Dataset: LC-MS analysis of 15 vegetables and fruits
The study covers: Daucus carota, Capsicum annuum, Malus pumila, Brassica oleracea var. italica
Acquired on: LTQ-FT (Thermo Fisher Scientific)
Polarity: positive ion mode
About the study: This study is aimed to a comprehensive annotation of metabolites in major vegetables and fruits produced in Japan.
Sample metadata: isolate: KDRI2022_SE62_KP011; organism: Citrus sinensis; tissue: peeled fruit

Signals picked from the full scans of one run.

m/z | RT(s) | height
847.066 | 580 | 1.3e5
197.040 | 583 | 3.0e5
425.953 | 583 | 1.6e5
423.954 | 586 | 2.1e5
169.046 | 586 | 2.0e5
265.015 | 589 | 1.3e6
241.999 | 589 | 4.7e5
964.822 | 589 | 2.4e5
962.244 | 589 | 2.2e5
439.932 | 589 | 2.2e5
394.974 | 589 | 1.6e5
967.413 | 589 | 1.6e5
615.796 | 589 | 1.4e5
280.993 | 593 | 1.4e6
192.062 | 593 | 5.9e5
257.977 | 593 | 5.1e5
675.749 | 593 | 5.0e5
208.039 | 593 | 4.4e5
750.204 | 593 | 4.0e5
614.739 | 593 | 3.7e5
213.018 | 593 | 3.5e5
747.090 | 593 | 3.3e5
671.966 | 593 | 2.6e5
748.643 | 593 | 2.5e5
610.569 | 593 | 2.1e5
151.035 | 593 | 2.0e5
613.691 | 593 | 1.9e5
674.483 | 593 | 1.7e5
483.901 | 593 | 1.6e5
562.953 | 593 | 1.4e5
185.023 | 593 | 1.4e5
424.954 | 593 | 1.4e5
677.020 | 596 | 4.9e5
296.970 | 596 | 1.9e5
251.160 | 599 | 1.3e5
666.244 | 621 | 3.0e5
147.113 | 631 | 2.6e5
390.947 | 647 | 1.8e5
642.831 | 652 | 2.9e5
726.793 | 652 | 1.5e5
778.644 | 656 | 1.6e5
632.647 | 664 | 4.8e5
548.688 | 664 | 4.6e5
464.726 | 664 | 4.0e5
380.765 | 664 | 3.8e5
634.648 | 664 | 3.5e5
718.608 | 664 | 3.4e5
550.685 | 664 | 2.9e5
802.570 | 664 | 2.8e5
968.499 | 664 | 2.0e5
1054.450 | 664 | 1.5e5
526.757 | 668 | 2.1e5
1050.489 | 668 | 1.7e5
585.710 | 668 | 1.4e5
780.642 | 668 | 1.3e5
862.608 | 668 | 1.3e5
542.731 | 673 | 1.9e6
290.847 | 673 | 1.8e6
626.692 | 673 | 1.6e6
458.770 | 673 | 1.5e6
710.654 | 673 | 1.4e6
374.808 | 673 | 1.3e6
544.730 | 673 | 1.0e6
794.616 | 673 | 9.5e5
712.651 | 673 | 9.3e5
206.886 | 673 | 8.2e5
878.577 | 673 | 7.9e5
962.533 | 673 | 4.0e5
964.531 | 673 | 4.0e5
882.574 | 673 | 2.9e5
669.672 | 673 | 2.7e5
668.671 | 673 | 2.2e5
966.534 | 673 | 1.9e5
838.589 | 673 | 1.8e5
610.720 | 673 | 1.7e5
836.591 | 673 | 1.4e5
584.714 | 673 | 1.3e5
675.751 | 681 | 7.0e5
673.220 | 681 | 6.1e5
614.740 | 681 | 5.4e5
750.204 | 681 | 4.7e5
747.088 | 681 | 4.2e5
612.647 | 681 | 4.0e5
843.095 | 681 | 3.9e5
964.824 | 681 | 3.8e5
962.240 | 681 | 3.4e5
614.300 | 681 | 3.4e5
748.641 | 681 | 3.1e5
674.486 | 681 | 2.6e5
615.795 | 681 | 2.5e5
839.164 | 681 | 2.0e5
847.064 | 681 | 1.8e5
175.119 | 685 | 3.1e6
671.962 | 685 | 3.4e5
847.076 | 685 | 1.3e5
265.114 | 700 | 1.1e6
133.061 | 700 | 1.7e5
967.425 | 700 | 1.3e5
305.134 | 703 | 1.3e6
393.090 | 703 | 2.8e5
583.175 | 706 | 9.0e5
475.176 | 706 | 8.5e5
451.122 | 706 | 4.0e5
489.078 | 709 | 1.7e5
147.076 | 712 | 2.6e5
568.200 | 719 | 2.0e5
295.113 | 719 | 1.6e5
250.139 | 719 | 1.5e5
682.275 | 724 | 7.3e5
525.195 | 724 | 5.9e5
622.218 | 724 | 3.5e5
460.088 | 724 | 1.4e5
608.238 | 727 | 7.0e5
446.186 | 727 | 6.8e5
617.168 | 727 | 2.1e5
652.230 | 729 | 3.7e5
258.110 | 732 | 2.5e6
490.175 | 732 | 3.6e5
603.153 | 732 | 2.2e5
148.060 | 732 | 1.4e5
279.047 | 735 | 6.6e5
441.100 | 735 | 4.8e5
261.037 | 735 | 1.7e5
783.216 | 735 | 1.5e5
685.239 | 738 | 6.6e5
266.123 | 738 | 4.3e5
668.233 | 738 | 2.0e5
343.123 | 741 | 2.0e6
847.294 | 741 | 1.3e5
417.160 | 743 | 3.2e5
455.116 | 743 | 1.5e5
505.175 | 745 | 5.6e5
355.123 | 748 | 2.4e5
679.229 | 752 | 4.3e5
423.089 | 752 | 2.4e5
488.169 | 752 | 2.3e5
325.112 | 755 | 3.0e7
649.217 | 755 | 7.0e6
289.091 | 755 | 8.7e5
525.121 | 755 | 6.0e5
363.068 | 755 | 5.0e5
307.102 | 755 | 3.8e5
204.086 | 755 | 3.1e5
219.026 | 755 | 2.8e5
271.081 | 755 | 1.5e5
342.139 | 758 | 4.3e5
464.143 | 758 | 4.1e5
687.173 | 758 | 4.0e5
504.191 | 758 | 2.7e5
666.241 | 758 | 1.7e5
614.320 | 766 | 2.3e5
319.186 | 769 | 5.9e6
160.097 | 769 | 2.3e6
964.831 | 769 | 2.3e5
962.241 | 769 | 2.0e5
959.679 | 769 | 1.5e5
522.202 | 772 | 4.9e5
885.245 | 772 | 2.9e5
867.237 | 772 | 1.3e5
685.238 | 776 | 1.1e6
543.131 | 776 | 1.0e6
723.193 | 776 | 4.8e5
705.184 | 776 | 3.6e5
446.186 | 776 | 3.5e5
1047.301 | 776 | 2.1e5
667.228 | 779 | 1.3e6
360.149 | 779 | 8.2e5
829.283 | 779 | 2.6e5
684.256 | 779 | 1.9e5
381.079 | 782 | 1.8e6
487.165 | 782 | 1.4e6
343.123 | 782 | 8.3e5
388.181 | 782 | 4.5e5
649.217 | 784 | 3.1e6
811.270 | 784 | 4.4e5
973.323 | 784 | 1.5e5
458.186 | 792 | 1.2e7
440.176 | 794 | 5.8e5
800.303 | 794 | 4.0e5
231.134 | 794 | 2.5e5
602.228 | 797 | 2.3e5
782.292 | 797 | 1.6e5
620.238 | 800 | 1.3e6
379.134 | 803 | 3.1e5
264.071 | 806 | 3.5e6
246.061 | 806 | 8.7e5
330.154 | 806 | 7.5e5
672.269 | 806 | 2.8e5
228.050 | 806 | 1.5e5
588.177 | 806 | 1.5e5
408.113 | 806 | 1.5e5
606.187 | 809 | 2.7e5
684.256 | 809 | 1.8e5
543.131 | 812 | 8.8e5
522.202 | 812 | 5.9e5
702.265 | 818 | 3.2e5
287.123 | 821 | 2.9e5
218.102 | 821 | 2.1e5
738.150 | 821 | 1.6e5
783.213 | 821 | 1.4e5
